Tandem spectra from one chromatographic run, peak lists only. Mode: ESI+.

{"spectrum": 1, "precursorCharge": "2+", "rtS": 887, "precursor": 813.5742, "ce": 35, "productMz": [173.460, 177.112, 184.074, 221.139, 309.191, 341.342, 385.369, 805.562, 813.568, 1301.935], "abundance": [25, 25, 100, 15, 6, 9, 6, 7, 6, 6]}

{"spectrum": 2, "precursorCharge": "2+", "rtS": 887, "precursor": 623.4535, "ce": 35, "productMz": [117.091, 133.086, 173.460, 177.112, 199.126, 221.139, 265.165, 313.310, 353.217, 784.489], "abundance": [12, 100, 42, 37, 10, 28, 11, 11, 11, 10]}

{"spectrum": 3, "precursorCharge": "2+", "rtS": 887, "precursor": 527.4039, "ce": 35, "productMz": [133.086, 134.089, 147.357, 147.366, 173.454, 173.463, 177.112, 221.139, 243.151, 384.237], "abundance": [100, 12, 22, 11, 13, 26, 44, 22, 11, 18]}

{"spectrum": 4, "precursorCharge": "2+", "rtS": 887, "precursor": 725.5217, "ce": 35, "productMz": [131.070, 133.086, 173.460, 177.112, 199.125, 221.139, 283.177, 309.191, 341.343, 725.523], "abundance": [10, 100, 65, 48, 10, 28, 10, 10, 12, 10]}

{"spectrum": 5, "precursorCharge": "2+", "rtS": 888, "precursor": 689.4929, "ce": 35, "productMz": [124.081, 133.086, 173.455, 173.464, 177.112, 221.138, 283.175, 313.311, 397.244, 1184.852], "abundance": [10, 100, 26, 26, 49, 24, 11, 14, 9, 9]}

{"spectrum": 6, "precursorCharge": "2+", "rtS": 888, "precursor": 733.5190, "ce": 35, "productMz": [133.086, 173.462, 177.112, 199.126, 221.139, 313.310, 353.217, 357.338, 725.507, 1140.818], "abundance": [100, 56, 35, 11, 30, 10, 12, 11, 10, 10]}

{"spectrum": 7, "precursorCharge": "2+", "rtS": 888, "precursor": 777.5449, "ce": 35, "productMz": [133.086, 173.458, 177.112, 221.139, 265.165, 283.175, 313.311, 353.217, 357.337, 769.534], "abundance": [100, 78, 54, 17, 9, 11, 17, 9, 17, 12]}

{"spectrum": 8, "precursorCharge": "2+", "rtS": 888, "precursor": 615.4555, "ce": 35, "productMz": [131.070, 133.086, 173.454, 173.463, 177.112, 199.125, 221.138, 341.342, 385.370, 679.412], "abundance": [14, 100, 25, 52, 51, 13, 26, 11, 10, 11]}

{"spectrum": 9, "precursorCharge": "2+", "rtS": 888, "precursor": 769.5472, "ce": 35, "productMz": [133.086, 173.456, 173.466, 177.112, 221.138, 243.151, 265.165, 309.192, 341.342, 769.543], "abundance": [100, 59, 17, 29, 27, 11, 12, 10, 12, 13]}

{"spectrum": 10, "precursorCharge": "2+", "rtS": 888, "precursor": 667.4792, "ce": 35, "productMz": [133.086, 173.456, 173.465, 177.112, 199.126, 221.139, 313.310, 873.535, 1096.795, 1140.816], "abundance": [100, 63, 28, 46, 13, 18, 15, 11, 15, 13]}

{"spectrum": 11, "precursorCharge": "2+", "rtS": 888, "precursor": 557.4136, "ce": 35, "productMz": [133.086, 173.455, 173.464, 177.112, 221.138, 357.337, 371.230, 372.232, 428.261, 591.359], "abundance": [100, 27, 34, 60, 28, 14, 13, 12, 14, 12]}

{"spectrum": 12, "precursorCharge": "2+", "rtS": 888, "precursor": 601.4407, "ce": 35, "productMz": [117.091, 133.086, 173.453, 173.463, 177.112, 221.138, 243.152, 313.310, 480.801, 784.494], "abundance": [12, 100, 19, 50, 46, 30, 11, 12, 11, 11]}

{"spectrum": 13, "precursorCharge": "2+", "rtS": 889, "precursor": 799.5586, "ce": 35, "productMz": [133.086, 173.452, 173.462, 177.112, 221.138, 309.191, 313.309, 799.557, 1184.849, 1229.871], "abundance": [100, 14, 69, 42, 17, 12, 13, 17, 11, 11]}

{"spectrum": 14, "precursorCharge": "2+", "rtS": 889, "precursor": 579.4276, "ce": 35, "productMz": [133.086, 173.454, 173.464, 177.112, 199.125, 221.138, 450.276, 450.777, 652.416, 740.464], "abundance": [100, 19, 19, 44, 9, 23, 15, 15, 8, 13]}

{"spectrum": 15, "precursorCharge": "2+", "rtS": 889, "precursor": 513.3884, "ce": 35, "productMz": [133.086, 173.460, 177.112, 199.125, 221.139, 327.202, 328.205, 384.237, 496.393, 591.358], "abundance": [100, 18, 51, 11, 23, 30, 35, 15, 20, 11]}

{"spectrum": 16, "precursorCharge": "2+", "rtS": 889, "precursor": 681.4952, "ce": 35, "productMz": [133.086, 173.456, 173.466, 177.112, 199.126, 221.139, 341.342, 872.545, 1004.624, 1080.798], "abundance": [95, 100, 35, 56, 19, 34, 28, 22, 17, 18]}

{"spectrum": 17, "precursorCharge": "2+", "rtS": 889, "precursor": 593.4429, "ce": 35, "productMz": [122.186, 133.086, 173.461, 177.112, 199.126, 206.806, 221.138, 532.520, 575.187, 597.880], "abundance": [8, 69, 100, 48, 9, 10, 13, 9, 10, 10]}

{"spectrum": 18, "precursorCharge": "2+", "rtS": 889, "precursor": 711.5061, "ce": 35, "productMz": [133.086, 173.461, 177.112, 221.138, 280.528, 289.236, 798.592, 1136.705, 1352.519, 1382.192], "abundance": [51, 100, 31, 8, 8, 7, 8, 9, 7, 9]}

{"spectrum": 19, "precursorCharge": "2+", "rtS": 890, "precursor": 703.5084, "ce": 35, "productMz": [133.086, 173.459, 177.112, 199.126, 221.138, 265.164, 341.342, 695.495, 855.512, 960.593], "abundance": [100, 88, 52, 12, 36, 12, 18, 12, 13, 12]}

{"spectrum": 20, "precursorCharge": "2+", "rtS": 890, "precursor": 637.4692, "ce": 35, "productMz": [117.091, 133.086, 173.460, 177.112, 199.126, 221.138, 243.152, 397.244, 629.459, 1036.774], "abundance": [12, 100, 59, 54, 14, 33, 13, 10, 9, 14]}

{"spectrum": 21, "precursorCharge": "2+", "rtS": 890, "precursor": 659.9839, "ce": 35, "productMz": [133.086, 173.456, 173.466, 177.112, 221.139, 265.165, 341.343, 1036.771, 1081.808, 1124.821], "abundance": [100, 32, 15, 46, 19, 10, 11, 9, 9, 10]}

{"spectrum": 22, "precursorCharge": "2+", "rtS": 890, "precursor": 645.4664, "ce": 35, "productMz": [117.091, 133.086, 147.357, 147.367, 173.457, 177.112, 199.125, 221.139, 309.191, 327.203], "abundance": [16, 100, 23, 13, 42, 47, 13, 28, 13, 11]}

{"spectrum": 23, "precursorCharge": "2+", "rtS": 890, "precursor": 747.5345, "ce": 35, "productMz": [133.086, 173.459, 177.112, 199.125, 221.139, 327.203, 341.342, 747.540, 960.601, 1257.902], "abundance": [100, 76, 43, 11, 18, 13, 19, 15, 12, 11]}

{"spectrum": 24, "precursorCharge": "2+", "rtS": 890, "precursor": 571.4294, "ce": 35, "productMz": [133.086, 173.456, 173.465, 177.112, 199.125, 221.138, 243.152, 341.343, 428.263, 740.465], "abundance": [100, 55, 32, 49, 13, 17, 14, 13, 15, 16]}

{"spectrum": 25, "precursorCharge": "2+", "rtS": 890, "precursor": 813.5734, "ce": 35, "productMz": [173.454, 173.464, 177.112, 221.138, 229.652, 309.192, 341.343, 805.565, 813.575, 987.602], "abundance": [70, 100, 80, 33, 17, 23, 24, 19, 46, 17]}

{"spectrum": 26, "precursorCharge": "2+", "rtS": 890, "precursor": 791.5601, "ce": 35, "productMz": [133.086, 173.461, 177.112, 309.192, 488.288, 519.400, 538.968, 605.958, 781.644, 791.560], "abundance": [95, 100, 34, 10, 10, 11, 10, 10, 12, 37]}

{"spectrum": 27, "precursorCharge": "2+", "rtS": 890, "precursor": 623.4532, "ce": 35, "productMz": [133.086, 173.454, 173.464, 177.112, 199.125, 221.138, 309.190, 313.310, 427.016, 1052.775], "abundance": [100, 59, 62, 54, 16, 26, 11, 18, 10, 12]}

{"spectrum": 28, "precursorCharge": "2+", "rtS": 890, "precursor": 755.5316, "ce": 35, "productMz": [133.086, 147.356, 147.366, 147.375, 173.461, 177.112, 221.139, 357.337, 755.534, 1272.907], "abundance": [100, 30, 15, 14, 65, 37, 12, 12, 26, 12]}

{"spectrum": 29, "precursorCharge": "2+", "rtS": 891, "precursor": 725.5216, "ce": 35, "productMz": [133.086, 173.454, 173.464, 177.112, 199.126, 221.139, 341.342, 881.687, 1125.837, 1212.873], "abundance": [100, 30, 53, 45, 14, 19, 17, 9, 10, 10]}

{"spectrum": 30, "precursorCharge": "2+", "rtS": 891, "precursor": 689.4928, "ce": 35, "productMz": [131.070, 133.086, 134.089, 173.456, 173.465, 177.112, 221.139, 221.640, 681.483, 1097.796], "abundance": [12, 100, 16, 46, 30, 38, 37, 16, 15, 13]}

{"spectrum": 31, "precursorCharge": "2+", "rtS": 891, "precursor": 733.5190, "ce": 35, "productMz": [133.086, 134.089, 173.460, 177.112, 178.116, 221.139, 221.641, 309.191, 313.311, 1141.823], "abundance": [100, 11, 38, 47, 10, 25, 9, 10, 13, 9]}

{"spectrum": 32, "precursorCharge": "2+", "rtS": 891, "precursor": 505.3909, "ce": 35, "productMz": [133.086, 173.455, 173.465, 177.112, 199.125, 221.139, 362.223, 503.307, 547.332, 591.358], "abundance": [100, 20, 21, 53, 13, 33, 28, 13, 13, 13]}

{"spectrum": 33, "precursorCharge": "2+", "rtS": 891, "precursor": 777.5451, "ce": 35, "productMz": [133.086, 147.352, 147.363, 173.456, 177.112, 221.138, 313.311, 353.219, 769.536, 1317.934], "abundance": [100, 18, 12, 32, 61, 34, 24, 11, 12, 12]}

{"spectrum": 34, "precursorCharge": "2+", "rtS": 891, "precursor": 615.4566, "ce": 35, "productMz": [117.091, 133.086, 173.460, 177.112, 199.125, 221.138, 341.343, 353.217, 784.493, 992.746], "abundance": [12, 100, 57, 46, 13, 30, 13, 10, 9, 9]}

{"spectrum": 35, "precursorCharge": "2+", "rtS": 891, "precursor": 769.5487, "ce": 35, "productMz": [133.086, 173.459, 177.112, 199.125, 221.138, 341.342, 385.369, 761.537, 769.546, 1301.929], "abundance": [100, 61, 61, 11, 34, 14, 17, 9, 13, 11]}

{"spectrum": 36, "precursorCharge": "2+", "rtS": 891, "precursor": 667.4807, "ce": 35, "productMz": [131.070, 133.086, 173.458, 177.112, 199.125, 221.138, 313.310, 353.219, 828.518, 1053.769], "abundance": [11, 100, 41, 51, 14, 24, 22, 11, 9, 10]}

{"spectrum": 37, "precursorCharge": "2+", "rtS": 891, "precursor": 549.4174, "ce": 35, "productMz": [117.091, 133.086, 173.456, 173.465, 177.112, 199.125, 221.138, 243.151, 406.250, 635.385], "abundance": [11, 100, 24, 13, 44, 15, 25, 10, 13, 11]}

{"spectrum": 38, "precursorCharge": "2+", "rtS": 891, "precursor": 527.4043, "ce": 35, "productMz": [133.086, 147.358, 173.461, 177.112, 199.126, 221.138, 327.202, 384.236, 503.307, 510.411], "abundance": [100, 14, 35, 64, 21, 22, 13, 20, 14, 18]}

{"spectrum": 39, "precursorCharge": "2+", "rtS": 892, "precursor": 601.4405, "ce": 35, "productMz": [117.091, 133.086, 173.458, 177.112, 199.125, 221.139, 313.310, 357.337, 740.460, 784.490], "abundance": [10, 100, 35, 40, 10, 26, 12, 10, 7, 7]}

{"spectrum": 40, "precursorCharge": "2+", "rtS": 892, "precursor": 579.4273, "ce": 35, "productMz": [117.091, 133.086, 173.458, 177.112, 221.138, 243.152, 353.218, 635.385, 696.440, 920.686], "abundance": [15, 100, 54, 49, 23, 12, 10, 11, 10, 12]}

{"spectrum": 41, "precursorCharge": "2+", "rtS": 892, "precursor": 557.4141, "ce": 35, "productMz": [117.091, 133.086, 173.457, 177.112, 199.126, 221.139, 243.152, 313.311, 371.229, 740.470], "abundance": [10, 100, 68, 44, 12, 28, 12, 11, 9, 11]}

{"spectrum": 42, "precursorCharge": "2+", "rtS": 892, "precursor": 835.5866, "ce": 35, "productMz": [173.455, 173.464, 177.112, 221.139, 232.139, 567.179, 600.823, 627.081, 751.202, 827.573], "abundance": [100, 90, 79, 25, 16, 16, 16, 17, 16, 19]}

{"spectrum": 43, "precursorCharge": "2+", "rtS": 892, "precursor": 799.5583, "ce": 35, "productMz": [133.086, 147.357, 173.459, 177.112, 199.125, 221.139, 313.310, 357.337, 791.545, 799.557], "abundance": [100, 12, 23, 51, 12, 26, 15, 12, 15, 16]}

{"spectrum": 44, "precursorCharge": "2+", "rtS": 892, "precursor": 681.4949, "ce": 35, "productMz": [133.086, 173.458, 173.467, 177.112, 221.139, 341.342, 444.237, 608.394, 664.458, 681.496], "abundance": [100, 79, 15, 53, 24, 21, 12, 11, 17, 12]}

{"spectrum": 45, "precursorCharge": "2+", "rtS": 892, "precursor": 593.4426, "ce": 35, "productMz": [117.091, 133.086, 173.458, 177.112, 221.139, 327.202, 652.416, 696.442, 723.441, 904.694], "abundance": [13, 100, 70, 68, 25, 11, 10, 11, 13, 11]}

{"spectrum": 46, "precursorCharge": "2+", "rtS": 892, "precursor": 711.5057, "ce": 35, "productMz": [124.081, 133.086, 173.462, 177.113, 199.126, 221.139, 265.165, 313.310, 703.497, 711.508], "abundance": [13, 100, 65, 49, 15, 30, 13, 14, 20, 21]}

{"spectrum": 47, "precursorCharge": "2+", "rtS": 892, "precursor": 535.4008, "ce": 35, "productMz": [117.091, 133.086, 173.454, 173.463, 177.112, 199.125, 221.138, 406.249, 591.356, 635.382], "abundance": [10, 100, 13, 42, 60, 24, 20, 21, 14, 10]}

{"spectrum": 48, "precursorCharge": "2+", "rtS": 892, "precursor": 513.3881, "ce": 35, "productMz": [133.086, 147.354, 147.364, 173.458, 177.112, 199.126, 221.138, 384.237, 591.358, 635.386], "abundance": [100, 15, 12, 34, 50, 18, 23, 14, 12, 14]}

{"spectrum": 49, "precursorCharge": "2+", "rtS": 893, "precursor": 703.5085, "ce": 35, "productMz": [133.086, 173.460, 177.112, 221.139, 265.166, 341.342, 385.368, 828.518, 916.572, 1124.822], "abundance": [100, 63, 47, 23, 11, 16, 13, 11, 11, 10]}

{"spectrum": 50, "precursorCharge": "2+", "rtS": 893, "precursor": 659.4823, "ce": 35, "productMz": [117.091, 131.070, 133.086, 173.461, 177.112, 199.125, 221.139, 353.218, 916.567, 1080.801], "abundance": [16, 10, 100, 50, 38, 10, 22, 13, 10, 9]}

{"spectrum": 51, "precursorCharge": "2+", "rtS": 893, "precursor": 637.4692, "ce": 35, "productMz": [117.091, 133.086, 173.457, 173.466, 177.112, 199.125, 221.138, 341.342, 353.219, 385.368], "abundance": [14, 100, 52, 13, 55, 17, 19, 9, 9, 10]}

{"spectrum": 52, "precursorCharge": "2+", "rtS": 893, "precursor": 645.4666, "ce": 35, "productMz": [117.091, 133.086, 173.453, 173.462, 177.112, 221.139, 313.311, 353.217, 357.339, 1052.761], "abundance": [15, 89, 20, 100, 44, 23, 11, 9, 9, 13]}

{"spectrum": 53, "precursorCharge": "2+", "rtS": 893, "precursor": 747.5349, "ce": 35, "productMz": [133.086, 173.455, 173.464, 177.112, 199.125, 221.139, 283.176, 341.342, 385.369, 747.540], "abundance": [100, 27, 28, 62, 22, 32, 13, 18, 16, 20]}

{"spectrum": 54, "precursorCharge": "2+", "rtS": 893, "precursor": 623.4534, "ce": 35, "productMz": [131.070, 133.086, 134.089, 173.461, 177.112, 199.126, 221.139, 313.311, 357.338, 740.465], "abundance": [10, 100, 12, 81, 39, 12, 24, 17, 12, 11]}

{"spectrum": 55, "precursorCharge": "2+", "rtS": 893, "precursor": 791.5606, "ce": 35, "productMz": [133.086, 173.456, 173.465, 175.097, 177.112, 199.125, 221.139, 341.342, 791.564, 1048.646], "abundance": [100, 30, 12, 10, 42, 11, 28, 16, 19, 11]}

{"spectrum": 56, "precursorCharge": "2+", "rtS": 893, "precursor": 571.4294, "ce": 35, "productMz": [117.091, 133.086, 173.458, 177.112, 199.125, 221.139, 428.261, 428.764, 436.776, 696.438], "abundance": [15, 100, 68, 42, 14, 25, 13, 11, 11, 14]}

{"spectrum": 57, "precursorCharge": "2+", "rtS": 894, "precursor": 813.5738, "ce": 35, "productMz": [147.360, 173.455, 173.465, 177.112, 221.138, 341.342, 385.369, 813.573, 1388.973, 1389.985], "abundance": [35, 49, 36, 100, 67, 31, 25, 52, 27, 25]}

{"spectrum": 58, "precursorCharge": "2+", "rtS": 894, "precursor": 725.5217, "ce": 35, "productMz": [133.086, 173.456, 173.465, 177.112, 199.125, 221.139, 283.175, 341.342, 385.368, 717.008], "abundance": [100, 35, 13, 41, 17, 18, 10, 14, 8, 10]}

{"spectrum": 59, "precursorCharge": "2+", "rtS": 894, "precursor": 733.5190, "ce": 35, "productMz": [133.086, 173.455, 173.465, 177.112, 221.138, 251.665, 313.310, 357.337, 725.011, 1048.644], "abundance": [100, 28, 19, 45, 30, 7, 13, 13, 7, 8]}

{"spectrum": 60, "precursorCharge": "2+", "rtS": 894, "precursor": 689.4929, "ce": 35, "productMz": [133.086, 147.350, 147.360, 173.458, 177.112, 221.139, 313.311, 357.337, 681.483, 872.544], "abundance": [100, 11, 16, 35, 63, 26, 13, 12, 13, 13]}

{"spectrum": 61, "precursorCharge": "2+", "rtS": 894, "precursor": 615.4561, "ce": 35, "productMz": [117.091, 133.086, 173.458, 177.112, 199.125, 221.139, 283.175, 353.218, 606.944, 607.446], "abundance": [12, 100, 70, 37, 17, 26, 7, 10, 9, 10]}

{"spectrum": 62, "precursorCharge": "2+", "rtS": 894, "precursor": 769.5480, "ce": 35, "productMz": [133.086, 173.453, 173.462, 177.112, 221.139, 769.541, 960.596, 1181.715, 1212.877, 1301.925], "abundance": [100, 28, 95, 63, 47, 15, 15, 12, 14, 13]}

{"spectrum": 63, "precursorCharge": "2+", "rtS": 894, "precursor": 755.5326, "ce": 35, "productMz": [133.086, 173.456, 173.465, 177.112, 199.125, 221.139, 265.165, 755.532, 1004.626, 1049.653], "abundance": [100, 69, 28, 46, 15, 36, 16, 29, 15, 15]}

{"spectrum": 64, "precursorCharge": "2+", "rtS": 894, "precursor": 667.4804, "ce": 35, "productMz": [133.086, 173.458, 177.112, 221.139, 283.176, 309.192, 313.311, 357.337, 667.479, 828.520], "abundance": [100, 35, 58, 24, 10, 10, 9, 9, 10, 10]}

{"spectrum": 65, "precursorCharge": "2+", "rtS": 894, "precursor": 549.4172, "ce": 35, "productMz": [133.086, 147.359, 173.454, 173.464, 177.112, 199.125, 221.139, 406.249, 591.360, 696.436], "abundance": [100, 25, 24, 36, 58, 26, 36, 15, 15, 14]}

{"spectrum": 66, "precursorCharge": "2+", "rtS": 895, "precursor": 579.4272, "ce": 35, "productMz": [117.091, 133.086, 173.455, 173.464, 177.112, 199.125, 221.139, 283.176, 353.218, 357.337], "abundance": [15, 100, 17, 16, 42, 15, 37, 12, 12, 12]}

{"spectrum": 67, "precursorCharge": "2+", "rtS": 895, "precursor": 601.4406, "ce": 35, "productMz": [117.091, 133.086, 173.458, 177.112, 199.125, 221.139, 313.311, 357.338, 416.259, 723.439], "abundance": [14, 100, 40, 58, 18, 32, 10, 11, 9, 12]}

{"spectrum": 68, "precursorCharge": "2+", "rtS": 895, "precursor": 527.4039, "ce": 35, "productMz": [133.086, 173.459, 177.112, 199.126, 221.139, 309.192, 327.203, 384.237, 510.410, 547.332], "abundance": [100, 54, 46, 13, 25, 11, 10, 23, 10, 11]}

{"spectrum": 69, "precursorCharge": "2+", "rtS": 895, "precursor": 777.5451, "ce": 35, "productMz": [131.070, 133.086, 173.458, 177.112, 199.125, 221.139, 309.191, 313.310, 357.337, 1229.877], "abundance": [10, 100, 14, 48, 10, 25, 11, 15, 15, 9]}

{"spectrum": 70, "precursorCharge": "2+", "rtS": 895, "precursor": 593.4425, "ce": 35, "productMz": [133.086, 173.462, 177.112, 199.126, 221.139, 239.149, 243.152, 341.342, 904.693, 948.719], "abundance": [100, 43, 49, 13, 26, 9, 10, 13, 13, 10]}

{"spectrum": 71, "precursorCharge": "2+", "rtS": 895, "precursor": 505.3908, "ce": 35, "productMz": [133.086, 173.461, 177.112, 199.126, 221.138, 362.223, 362.725, 415.255, 459.284, 547.333], "abundance": [100, 45, 45, 9, 28, 19, 9, 8, 10, 14]}

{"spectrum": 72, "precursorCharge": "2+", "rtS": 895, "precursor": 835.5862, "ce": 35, "productMz": [173.454, 173.463, 175.096, 177.112, 199.126, 221.138, 341.341, 828.082, 837.091, 1274.079], "abundance": [47, 100, 22, 68, 13, 17, 19, 14, 13, 13]}

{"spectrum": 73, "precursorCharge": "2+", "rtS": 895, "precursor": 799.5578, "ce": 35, "productMz": [133.086, 173.458, 177.112, 221.139, 309.191, 313.310, 357.337, 799.557, 1181.734, 1361.945], "abundance": [94, 100, 47, 24, 12, 17, 11, 29, 11, 11]}

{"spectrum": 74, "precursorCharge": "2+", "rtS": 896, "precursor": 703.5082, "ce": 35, "productMz": [133.086, 173.457, 173.466, 177.112, 199.126, 221.139, 265.166, 327.201, 694.998, 753.486], "abundance": [100, 70, 11, 51, 16, 26, 10, 9, 10, 9]}

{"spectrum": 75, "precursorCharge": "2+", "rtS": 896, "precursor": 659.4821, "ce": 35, "productMz": [117.091, 133.086, 173.453, 173.463, 175.097, 177.112, 199.126, 221.138, 353.218, 1081.810], "abundance": [11, 100, 17, 76, 12, 46, 18, 22, 13, 12]}

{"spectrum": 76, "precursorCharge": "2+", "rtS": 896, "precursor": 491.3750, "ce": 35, "productMz": [133.086, 155.099, 173.460, 177.112, 199.126, 221.139, 309.192, 362.223, 503.308, 547.331], "abundance": [100, 11, 71, 39, 25, 21, 11, 21, 10, 13]}

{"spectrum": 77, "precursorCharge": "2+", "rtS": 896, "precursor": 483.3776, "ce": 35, "productMz": [133.086, 134.089, 173.462, 177.112, 221.138, 283.176, 284.179, 340.210, 466.383, 503.307], "abundance": [100, 12, 35, 47, 19, 26, 22, 19, 25, 12]}

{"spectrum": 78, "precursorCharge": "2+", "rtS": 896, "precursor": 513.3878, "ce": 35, "productMz": [133.086, 147.358, 173.456, 173.465, 177.112, 199.125, 221.139, 327.201, 328.206, 384.237], "abundance": [100, 25, 38, 19, 52, 13, 22, 24, 17, 16]}

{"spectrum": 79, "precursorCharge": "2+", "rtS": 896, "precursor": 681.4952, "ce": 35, "productMz": [133.086, 173.458, 177.112, 199.126, 221.139, 350.528, 664.462, 872.544, 1035.217, 1056.830], "abundance": [100, 89, 56, 11, 24, 9, 12, 10, 9, 10]}

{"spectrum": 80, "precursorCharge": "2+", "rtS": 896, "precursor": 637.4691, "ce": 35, "productMz": [117.091, 133.086, 173.458, 177.112, 199.125, 221.139, 243.152, 855.520, 992.742, 1036.771], "abundance": [12, 100, 69, 44, 20, 31, 17, 10, 10, 14]}

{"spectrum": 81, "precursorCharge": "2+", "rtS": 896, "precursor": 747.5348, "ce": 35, "productMz": [133.086, 173.461, 177.112, 199.126, 221.139, 265.165, 341.342, 353.218, 385.369, 1212.862], "abundance": [100, 77, 59, 17, 40, 13, 16, 14, 15, 12]}

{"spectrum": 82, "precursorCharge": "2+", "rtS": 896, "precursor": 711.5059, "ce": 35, "productMz": [133.086, 173.454, 173.463, 177.112, 199.126, 221.138, 309.191, 313.310, 702.989, 711.507], "abundance": [100, 20, 63, 50, 13, 21, 10, 11, 12, 13]}

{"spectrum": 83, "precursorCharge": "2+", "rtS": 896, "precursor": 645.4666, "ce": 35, "productMz": [117.091, 133.086, 173.460, 177.112, 221.138, 313.312, 357.336, 740.463, 1080.569, 1096.783], "abundance": [20, 100, 90, 49, 37, 17, 11, 16, 10, 10]}

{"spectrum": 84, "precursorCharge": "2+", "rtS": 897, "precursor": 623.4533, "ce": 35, "productMz": [117.091, 133.086, 147.351, 147.360, 147.370, 173.460, 177.112, 199.126, 221.138, 503.318], "abundance": [16, 100, 14, 26, 15, 65, 46, 17, 27, 17]}

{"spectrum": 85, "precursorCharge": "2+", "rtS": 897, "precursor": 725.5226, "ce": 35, "productMz": [133.086, 173.455, 173.464, 177.112, 199.125, 221.139, 243.152, 283.176, 341.343, 725.521], "abundance": [100, 29, 34, 53, 13, 33, 12, 13, 20, 12]}

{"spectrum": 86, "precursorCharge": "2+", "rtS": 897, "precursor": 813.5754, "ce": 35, "productMz": [173.458, 177.112, 199.126, 221.139, 243.151, 341.342, 353.217, 385.369, 805.563, 813.574], "abundance": [100, 62, 16, 38, 15, 18, 14, 15, 18, 36]}

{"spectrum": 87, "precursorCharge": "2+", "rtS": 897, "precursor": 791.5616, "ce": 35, "productMz": [133.086, 147.344, 147.353, 147.365, 173.462, 177.112, 199.125, 221.139, 341.343, 791.558], "abundance": [100, 12, 22, 20, 42, 53, 19, 24, 19, 12]}

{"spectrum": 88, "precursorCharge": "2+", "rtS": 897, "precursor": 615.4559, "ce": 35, "productMz": [117.091, 133.086, 173.454, 173.464, 177.112, 221.139, 243.151, 341.342, 828.513, 948.720], "abundance": [18, 100, 72, 81, 69, 41, 15, 21, 15, 15]}

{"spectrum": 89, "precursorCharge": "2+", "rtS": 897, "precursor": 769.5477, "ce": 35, "productMz": [133.086, 173.456, 173.466, 177.112, 199.125, 221.139, 243.151, 385.370, 769.545, 1513.349], "abundance": [100, 61, 25, 47, 13, 29, 10, 10, 16, 11]}

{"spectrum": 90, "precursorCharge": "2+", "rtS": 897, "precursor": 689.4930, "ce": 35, "productMz": [133.086, 173.456, 173.466, 177.112, 199.126, 221.139, 265.164, 313.311, 828.520, 1141.814], "abundance": [100, 47, 18, 43, 12, 23, 10, 18, 11, 12]}

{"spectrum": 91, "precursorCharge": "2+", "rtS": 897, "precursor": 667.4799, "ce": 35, "productMz": [133.086, 134.089, 173.462, 177.112, 199.125, 221.139, 313.311, 353.219, 357.339, 1053.771], "abundance": [100, 9, 68, 48, 16, 29, 11, 10, 13, 9]}

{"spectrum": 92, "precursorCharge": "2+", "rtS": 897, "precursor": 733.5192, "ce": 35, "productMz": [131.070, 133.086, 173.458, 175.097, 177.112, 199.125, 221.139, 313.310, 353.217, 357.338], "abundance": [10, 100, 53, 13, 52, 15, 39, 19, 13, 15]}

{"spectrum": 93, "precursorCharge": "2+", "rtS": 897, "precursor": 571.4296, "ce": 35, "productMz": [133.086, 147.360, 173.456, 173.465, 177.112, 199.126, 221.139, 341.343, 428.262, 696.438], "abundance": [100, 13, 23, 11, 53, 20, 38, 12, 10, 12]}

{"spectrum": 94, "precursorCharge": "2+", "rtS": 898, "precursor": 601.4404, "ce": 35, "productMz": [117.091, 133.086, 173.454, 173.464, 177.112, 221.139, 313.311, 357.338, 472.288, 964.719], "abundance": [17, 100, 32, 40, 71, 32, 13, 9, 9, 12]}

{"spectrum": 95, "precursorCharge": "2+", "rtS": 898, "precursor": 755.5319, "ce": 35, "productMz": [133.086, 173.459, 177.112, 199.126, 221.139, 313.311, 353.219, 357.337, 747.518, 755.531], "abundance": [100, 53, 45, 13, 23, 17, 11, 17, 17, 9]}

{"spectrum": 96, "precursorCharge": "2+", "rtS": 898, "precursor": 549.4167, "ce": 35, "productMz": [133.086, 173.456, 173.465, 177.112, 199.126, 221.138, 406.250, 547.330, 608.389, 696.440], "abundance": [100, 40, 22, 50, 22, 28, 15, 10, 11, 10]}

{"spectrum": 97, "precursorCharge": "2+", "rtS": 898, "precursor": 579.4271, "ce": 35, "productMz": [131.070, 133.086, 173.453, 173.462, 177.112, 199.126, 221.139, 313.311, 450.276, 679.408], "abundance": [7, 100, 12, 44, 36, 10, 23, 7, 13, 10]}

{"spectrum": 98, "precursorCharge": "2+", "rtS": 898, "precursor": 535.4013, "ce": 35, "productMz": [133.086, 147.358, 173.455, 173.465, 177.112, 199.126, 221.138, 283.175, 313.311, 652.414], "abundance": [100, 25, 30, 24, 48, 17, 21, 13, 17, 12]}

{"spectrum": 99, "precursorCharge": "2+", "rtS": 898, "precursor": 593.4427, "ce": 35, "productMz": [133.086, 173.461, 177.112, 199.126, 221.139, 331.031, 353.217, 479.795, 679.413, 696.440], "abundance": [100, 88, 55, 19, 29, 12, 14, 13, 14, 15]}

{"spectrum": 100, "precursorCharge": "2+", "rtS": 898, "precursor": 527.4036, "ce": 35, "productMz": [133.086, 173.456, 173.465, 177.112, 199.125, 221.139, 328.204, 384.237, 384.738, 547.333], "abundance": [100, 44, 28, 43, 18, 26, 16, 17, 13, 16]}

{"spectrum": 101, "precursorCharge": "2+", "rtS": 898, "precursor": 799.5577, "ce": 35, "productMz": [133.086, 173.454, 173.464, 177.112, 221.139, 265.165, 313.310, 791.544, 799.555, 1273.909], "abundance": [100, 36, 55, 60, 28, 13, 14, 15, 27, 12]}

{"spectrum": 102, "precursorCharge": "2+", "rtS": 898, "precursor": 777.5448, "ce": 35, "productMz": [131.070, 133.086, 147.351, 173.462, 177.112, 199.125, 221.138, 265.165, 313.310, 357.337], "abundance": [11, 100, 12, 36, 60, 12, 29, 11, 25, 11]}

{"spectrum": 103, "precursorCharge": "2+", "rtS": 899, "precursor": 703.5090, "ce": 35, "productMz": [133.086, 134.089, 173.460, 177.112, 221.138, 309.192, 353.217, 425.230, 1076.435, 1126.588], "abundance": [72, 10, 100, 46, 19, 10, 9, 10, 9, 10]}

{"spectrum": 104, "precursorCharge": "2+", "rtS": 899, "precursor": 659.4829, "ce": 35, "productMz": [117.091, 133.086, 173.453, 173.462, 177.112, 199.125, 221.139, 341.342, 353.217, 828.514], "abundance": [13, 100, 20, 80, 38, 24, 28, 16, 15, 19]}

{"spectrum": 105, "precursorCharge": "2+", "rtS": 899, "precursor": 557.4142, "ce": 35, "productMz": [117.091, 133.086, 173.459, 177.112, 199.125, 221.139, 309.190, 547.039, 552.713, 876.665], "abundance": [7, 48, 100, 27, 10, 12, 7, 6, 9, 7]}

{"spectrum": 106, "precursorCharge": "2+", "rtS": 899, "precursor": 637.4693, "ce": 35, "productMz": [117.091, 133.086, 134.089, 177.112, 178.116, 199.126, 221.139, 339.291, 341.343, 603.537], "abundance": [14, 100, 12, 46, 8, 11, 24, 18, 11, 18]}

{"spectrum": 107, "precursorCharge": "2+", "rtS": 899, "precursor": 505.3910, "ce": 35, "productMz": [133.086, 173.462, 177.112, 199.126, 221.139, 362.223, 503.307, 547.332, 591.362, 635.385], "abundance": [100, 38, 51, 16, 25, 22, 20, 19, 14, 12]}

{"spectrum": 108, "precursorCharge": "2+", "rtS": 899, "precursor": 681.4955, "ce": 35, "productMz": [133.086, 134.089, 173.458, 177.112, 216.923, 221.139, 341.342, 609.398, 665.463, 673.989], "abundance": [100, 12, 61, 42, 19, 19, 13, 12, 17, 11]}

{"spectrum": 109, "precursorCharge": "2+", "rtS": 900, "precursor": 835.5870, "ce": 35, "productMz": [173.454, 173.464, 177.112, 221.139, 292.726, 341.342, 353.069, 353.218, 482.419, 1258.908], "abundance": [66, 100, 91, 32, 21, 31, 23, 26, 21, 27]}

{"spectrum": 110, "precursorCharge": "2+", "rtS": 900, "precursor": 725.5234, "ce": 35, "productMz": [131.070, 133.086, 173.453, 173.463, 177.112, 221.138, 243.151, 265.164, 341.343, 725.522], "abundance": [12, 100, 19, 65, 69, 24, 13, 13, 13, 11]}

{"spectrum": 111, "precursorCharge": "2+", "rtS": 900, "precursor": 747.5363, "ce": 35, "productMz": [133.086, 173.457, 177.112, 199.126, 221.139, 341.343, 355.793, 385.369, 747.541, 1124.826], "abundance": [100, 50, 42, 13, 26, 14, 11, 10, 23, 11]}

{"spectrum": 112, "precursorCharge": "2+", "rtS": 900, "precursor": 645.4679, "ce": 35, "productMz": [117.091, 133.086, 173.454, 173.463, 177.112, 221.138, 243.152, 313.311, 636.953, 872.541], "abundance": [15, 100, 13, 47, 58, 37, 10, 17, 11, 11]}

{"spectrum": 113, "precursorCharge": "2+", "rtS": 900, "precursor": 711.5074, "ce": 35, "productMz": [133.086, 173.454, 173.464, 177.112, 199.125, 221.139, 243.152, 313.310, 357.337, 397.246], "abundance": [100, 21, 38, 51, 12, 28, 11, 15, 14, 11]}

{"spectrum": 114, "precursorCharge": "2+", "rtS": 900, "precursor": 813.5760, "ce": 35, "productMz": [173.456, 173.465, 177.112, 199.125, 221.138, 229.652, 805.056, 813.571, 1004.624, 1048.650], "abundance": [80, 34, 100, 24, 67, 23, 24, 51, 23, 23]}

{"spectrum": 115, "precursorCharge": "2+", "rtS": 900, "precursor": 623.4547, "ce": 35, "productMz": [117.091, 133.086, 173.454, 173.464, 177.112, 199.126, 221.139, 313.310, 615.443, 828.515], "abundance": [15, 100, 19, 29, 44, 12, 36, 14, 11, 12]}

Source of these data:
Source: Homo sapiens
MS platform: Obitrap ID-X Tribrid
Study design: Human tibial bone from four body donors was sampled fresh and again after skeletonisation outdoors at several post-mortem intervals. Metabolomics and lipidomics were run to find markers that separate fresh from decomposed bone and estimate the post-mortem interval.
Material: tibial bone
Decomposition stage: Fresh
Time: 2-10 days (fresh, pre-placement)
Clinical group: deceased body donor
Method: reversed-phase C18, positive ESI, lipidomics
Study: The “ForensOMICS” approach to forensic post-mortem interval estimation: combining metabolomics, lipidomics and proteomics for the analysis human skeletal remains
